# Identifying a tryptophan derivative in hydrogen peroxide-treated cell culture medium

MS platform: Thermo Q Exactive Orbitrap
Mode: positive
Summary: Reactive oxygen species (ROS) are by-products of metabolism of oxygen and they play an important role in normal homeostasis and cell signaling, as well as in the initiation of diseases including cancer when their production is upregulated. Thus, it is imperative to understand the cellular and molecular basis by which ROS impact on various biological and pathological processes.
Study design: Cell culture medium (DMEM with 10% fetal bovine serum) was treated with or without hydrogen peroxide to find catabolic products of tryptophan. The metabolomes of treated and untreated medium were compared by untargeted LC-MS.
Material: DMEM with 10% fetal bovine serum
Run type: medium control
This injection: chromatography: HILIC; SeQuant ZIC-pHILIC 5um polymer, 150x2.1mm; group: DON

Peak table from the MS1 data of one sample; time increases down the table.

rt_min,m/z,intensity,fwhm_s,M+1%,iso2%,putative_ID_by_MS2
4.33,144.982,9.2e6,20,3,45,
4.33,233.914,1.1e6,13,4,93,
4.35,296.043,4.7e5,28,-,-,
4.37,191.084,4.3e5,26,-,-,
4.37,181.108,3.4e5,29,6,-,
4.40,106.032,3.5e5,17,-,-,
4.42,158.154,6.9e5,159,-,-,
4.44,195.122,3.3e6,5,5,-,
4.44,98.072,1.8e6,5,-,-,
4.44,112.087,1.1e6,5,-,-,
4.44,140.082,6.6e5,5,-,-,
4.44,122.071,6.6e5,5,-,-,
4.44,125.082,5.5e5,5,-,-,
4.44,137.082,5.4e5,5,-,-,
4.44,97.076,5.3e5,5,-,-,
4.44,239.148,5.0e5,5,-,-,
4.44,110.072,5.0e5,5,-,-,
4.44,124.087,4.5e5,5,-,-,
4.44,101.071,4.2e5,5,-,-,
4.44,95.061,3.8e5,79,-,-,
4.46,159.112,1.6e6,24,5,-,
4.46,174.055,1.4e6,39,-,-,
4.49,131.081,1.2e7,20,5,-,
4.49,89.071,5.3e6,18,3,-,
4.49,88.076,3.8e6,21,4,4,
4.49,92.037,5.9e5,593,-,-,
4.53,146.060,7.7e5,16,6,-,
4.53,123.030,6.4e5,6,-,-,
4.57,79.022,6.3e6,17,2,4,
4.59,123.080,8.8e5,7,-,-,
4.61,73.077,1.5e6,5,-,-,
4.61,98.072,1.0e6,5,-,-,
4.61,112.087,6.0e5,5,-,-,
4.61,101.071,4.9e5,5,-,-,
4.61,124.052,4.9e5,15,7,-,
4.64,123.055,7.4e7,18,7,-,
4.70,123.080,7.9e5,10,-,-,
4.72,123.030,8.3e5,8,-,-,
4.74,167.092,1.7e7,23,7,-,
4.74,123.079,4.7e5,5,-,-,
4.76,97.040,1.9e6,14,3,-,
4.82,73.077,1.8e6,5,-,-,
4.82,98.072,1.7e6,5,-,-,
4.82,112.087,1.0e6,5,-,-,
4.82,195.122,9.8e5,5,5,-,
4.82,151.096,7.8e5,5,-,-,
4.82,101.071,7.7e5,5,-,-,
4.82,84.056,6.3e5,5,-,-,
4.82,140.082,6.0e5,5,-,-,
4.82,125.082,4.8e5,5,-,-,
4.82,97.076,4.7e5,5,-,-,
4.82,124.087,4.1e5,5,3,-,
4.82,137.082,4.1e5,5,-,-,
4.82,110.072,3.7e5,5,-,-,
4.82,122.072,3.6e5,5,-,-,
4.89,170.117,7.5e5,46,6,-,
4.89,263.095,7.3e5,26,11,-,
4.94,69.045,7.5e5,15,3,-,
4.94,188.128,4.3e5,47,-,-,
4.96,126.066,1.3e6,20,4,-,
5.05,130.086,2.3e6,21,5,-,C6H12NO2+
5.07,148.096,2.5e6,21,5,-,
5.09,73.077,1.6e6,5,-,-,
5.09,98.072,1.2e6,5,-,-,
5.09,195.122,8.4e5,5,5,-,
5.09,101.071,7.7e5,5,-,-,
5.09,112.087,7.1e5,5,-,-,
5.09,84.056,5.5e5,5,-,-,
5.09,140.082,5.3e5,5,-,-,
5.09,151.096,4.3e5,5,-,-,
5.09,97.076,3.4e5,5,-,-,
5.29,202.180,5.7e6,34,11,-,
5.29,139.050,4.0e5,27,3,-,
5.34,134.081,2.2e6,19,4,-,C5H12NO3+
5.34,106.087,8.2e5,19,2,-,
5.34,100.076,6.7e5,23,3,-,
5.34,116.071,5.3e5,34,-,-,
5.34,128.953,4.5e5,190,-,-,
5.43,124.039,5.4e5,26,3,-,
5.50,168.065,5.6e5,18,5,-,
5.50,229.154,3.3e5,32,-,-,
5.81,282.190,4.3e5,25,12,-,
5.81,294.253,3.6e5,41,16,-,
5.84,98.072,8.3e5,5,-,-,
5.84,112.087,5.4e5,5,-,-,
5.84,122.071,3.5e5,5,-,-,
5.93,268.103,4.1e6,21,9,1,
5.93,269.100,4.9e5,21,-,-,
6.03,134.027,8.3e5,21,3,3,
6.12,132.065,6.7e5,22,3,-,
6.12,130.086,4.4e5,18,5,-,
6.14,305.123,1.3e7,29,14,1,
6.14,220.117,1.3e7,26,9,1,
6.16,242.099,2.4e6,25,6,-,
6.19,154.061,1.9e7,21,6,-,
6.25,150.112,2.8e7,15,7,-,
6.25,132.102,8.5e5,12,4,-,
6.25,160.097,3.3e5,29,-,-,
6.27,136.062,2.6e6,17,4,-,
6.27,171.149,1.8e6,30,5,-,C9H19N2O+
